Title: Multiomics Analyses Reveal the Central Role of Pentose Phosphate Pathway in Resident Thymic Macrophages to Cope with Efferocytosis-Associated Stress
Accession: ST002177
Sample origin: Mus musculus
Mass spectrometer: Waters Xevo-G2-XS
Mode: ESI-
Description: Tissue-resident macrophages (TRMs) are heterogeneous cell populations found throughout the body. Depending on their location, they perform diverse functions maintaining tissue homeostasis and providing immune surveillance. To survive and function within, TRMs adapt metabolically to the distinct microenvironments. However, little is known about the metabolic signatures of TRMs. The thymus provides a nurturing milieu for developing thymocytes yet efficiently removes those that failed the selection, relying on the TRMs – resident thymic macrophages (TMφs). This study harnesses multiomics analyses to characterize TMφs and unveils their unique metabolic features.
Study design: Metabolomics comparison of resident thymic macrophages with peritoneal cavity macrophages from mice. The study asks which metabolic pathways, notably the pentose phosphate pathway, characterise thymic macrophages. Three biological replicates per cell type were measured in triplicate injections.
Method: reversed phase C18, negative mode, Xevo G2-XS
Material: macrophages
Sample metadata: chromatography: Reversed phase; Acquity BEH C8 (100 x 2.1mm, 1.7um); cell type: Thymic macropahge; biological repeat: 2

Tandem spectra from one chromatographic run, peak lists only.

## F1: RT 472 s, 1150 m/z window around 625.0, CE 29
S (above 20% of base peak): 99.9 115.9 116.9 136.9 155.0 159.9 176.9 177.9 178.9 196.9 214.9 218.9 236.9 274.9

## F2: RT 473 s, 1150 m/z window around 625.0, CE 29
S (above 20% of base peak): 99.9 115.9 116.9 136.9 154.9 155.0 159.9 176.9 177.9 178.9 196.9 214.9 218.9 274.9

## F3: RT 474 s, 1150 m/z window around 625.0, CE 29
S (above 20% of base peak): 99.9 116.9 136.9 154.9 155.0 159.9 160.9 176.9 177.9 178.9 196.9 214.9 218.9 274.9

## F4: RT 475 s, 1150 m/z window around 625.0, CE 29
M (5-20%): 115.9 160.9
S (above 20% of base peak): 99.9 116.9 136.9 155.0 155.0 159.9 177.9 178.9 196.9 214.9 218.9 274.9

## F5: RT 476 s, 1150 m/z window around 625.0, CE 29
S (above 20% of base peak): 99.9 115.9 116.9 136.9 155.0 155.0 159.9 160.9 177.9 178.9 196.9 214.9 218.9 274.9

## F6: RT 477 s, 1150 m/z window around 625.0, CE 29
S (above 20% of base peak): 77.0 99.9 99.9 116.9 136.9 155.0 159.9 176.9 177.9 178.9 196.9 214.9 218.9 274.9

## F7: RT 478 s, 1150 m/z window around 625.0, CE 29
S (above 20% of base peak): 99.9 115.9 116.9 136.9 154.9 155.0 159.9 177.9 178.9 196.9 196.9 214.9 218.9 274.9

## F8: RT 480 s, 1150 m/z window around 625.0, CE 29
S (above 20% of base peak): 99.9 116.9 136.9 154.9 155.0 155.0 159.9 177.9 178.9 196.9 214.9 218.9 218.9 274.9

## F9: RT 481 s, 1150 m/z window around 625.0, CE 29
S (above 20% of base peak): 99.9 116.9 136.9 154.9 155.0 159.9 159.9 177.9 178.9 196.9 214.9 218.9 274.9 274.9

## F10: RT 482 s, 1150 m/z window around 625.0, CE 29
S (above 20% of base peak): 99.9 116.9 136.9 155.0 155.0 159.9 176.9 177.9 178.9 196.9 214.9 218.9 274.9 276.9

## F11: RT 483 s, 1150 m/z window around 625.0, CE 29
S (above 20% of base peak): 99.9 115.9 116.9 136.9 154.9 155.0 159.9 160.9 177.9 178.9 196.9 214.9 218.9 274.9

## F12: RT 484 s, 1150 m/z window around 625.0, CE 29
S (above 20% of base peak): 99.9 116.9 137.0 154.9 155.0 159.9 177.9 178.9 196.9 214.9 214.9 218.9 236.9 274.9
